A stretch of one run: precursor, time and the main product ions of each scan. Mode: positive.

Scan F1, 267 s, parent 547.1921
233.075 <16>
337.104 <100>
338.110 <18>

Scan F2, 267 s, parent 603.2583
179.133 <5>
259.095 <5>
261.107 <39>
262.114 <11>
285.098 <5>
321.152 <5>
337.097 <7>
365.140 <100>
366.141 <21>
547.359 <4>
601.234 <6>

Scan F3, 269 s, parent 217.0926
160.990 <55>
175.107 <64>
177.083 <74>
178.993 <77>
184.009 <67>
198.013 <88>
198.157 <70>
204.993 <41>
207.046 <100>
209.073 <68>
212.070 <24>

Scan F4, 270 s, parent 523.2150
99.044 <6>
159.114 <6>
166.968 <6>
194.117 <6>
201.128 <9>
233.083 <8>
247.938 <6>
261.114 <10>
267.149 <7>
276.112 <6>
281.169 <9>
289.145 <7>
337.062 <9>
337.100 <7>
338.084 <9>
358.162 <7>
366.140 <8>
403.165 <8>
441.230 <6>
463.168 <19>
463.193 <18>
486.209 <7>
491.556 <6>
503.333 <9>
521.258 <8>
521.308 <22>
521.352 <11>
523.208 <100>

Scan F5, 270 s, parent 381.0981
99.086 <6>
109.020 <7>
137.123 <4>
149.057 <5>
151.113 <6>
160.085 <5>
183.076 <5>
201.127 <7>
210.128 <7>
223.090 <6>
225.068 <6>
233.083 <29>
249.183 <4>
251.120 <4>
265.110 <5>
281.242 <7>
291.182 <6>
323.085 <4>
339.231 <7>
347.169 <5>
352.038 <5>
359.170 <5>
361.166 <4>
363.203 <5>
379.177 <6>
379.204 <7>
379.230 <6>
381.092 <100>

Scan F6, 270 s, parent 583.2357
105.066 <2>
143.084 <4>
155.085 <3>
159.115 <2>
183.124 <2>
199.035 <2>
201.127 <7>
202.119 <3>
261.145 <3>
266.132 <2>
267.152 <3>
283.111 <3>
337.066 <3>
337.101 <4>
337.225 <2>
343.123 <4>
343.155 <7>
368.210 <2>
403.167 <5>
463.104 <5>
463.191 <15>
464.172 <3>
464.203 <3>
523.207 <23>
524.204 <7>
559.059 <2>
581.350 <4>
583.237 <100>

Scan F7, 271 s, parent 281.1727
106.046 <5>
111.113 <5>
123.121 <9>
127.072 <7>
135.115 <7>
144.087 <6>
157.136 <7>
165.117 <9>
167.093 <6>
170.088 <5>
180.119 <6>
182.022 <5>
199.202 <7>
211.054 <6>
215.028 <5>
225.103 <5>
246.223 <6>
249.101 <7>
263.130 <5>
263.159 <5>
263.232 <6>
265.142 <6>
265.245 <5>
279.102 <5>
279.133 <10>
279.211 <6>
279.255 <5>
281.172 <100>

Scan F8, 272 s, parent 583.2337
95.047 <1>
117.069 <2>
143.075 <1>
159.115 <2>
165.094 <1>
183.120 <1>
201.128 <8>
202.130 <2>
261.147 <2>
267.156 <3>
283.107 <2>
321.178 <1>
338.118 <1>
343.151 <5>
403.155 <3>
404.176 <1>
463.194 <8>
464.196 <3>
523.208 <14>
524.180 <1>
524.221 <5>
525.224 <1>
526.230 <1>
580.281 <1>
580.375 <1>
581.210 <1>
581.341 <1>
583.237 <100>

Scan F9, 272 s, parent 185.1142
99.048 <17>
101.017 <21>
149.121 <21>
159.953 <11>
167.137 <13>
185.115 <100>

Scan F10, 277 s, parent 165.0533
86.919 <5>
105.035 <7>
121.022 <12>
122.157 <4>
144.001 <8>
165.052 <100>

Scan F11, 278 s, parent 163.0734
105.032 <54>
163.075 <100>

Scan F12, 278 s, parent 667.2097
91.054 <6>
131.048 <6>
163.080 <6>
178.074 <6>
183.118 <6>
189.129 <6>
194.132 <6>
211.128 <7>
219.139 <6>
261.108 <10>
261.140 <6>
307.178 <10>
317.217 <6>
335.176 <6>
337.101 <76>
338.103 <16>
339.056 <6>
347.132 <6>
351.213 <8>
352.204 <6>
353.044 <19>
353.091 <100>
353.236 <10>
354.107 <19>
355.239 <6>
408.201 <6>
409.059 <6>
665.402 <7>

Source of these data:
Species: Homo sapiens
Mass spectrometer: maXis
Method: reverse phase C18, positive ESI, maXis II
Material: skin swab
Extract: 80% methanol
Clinical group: deceased
Treatment: decomposition of donor body outdoors
Study: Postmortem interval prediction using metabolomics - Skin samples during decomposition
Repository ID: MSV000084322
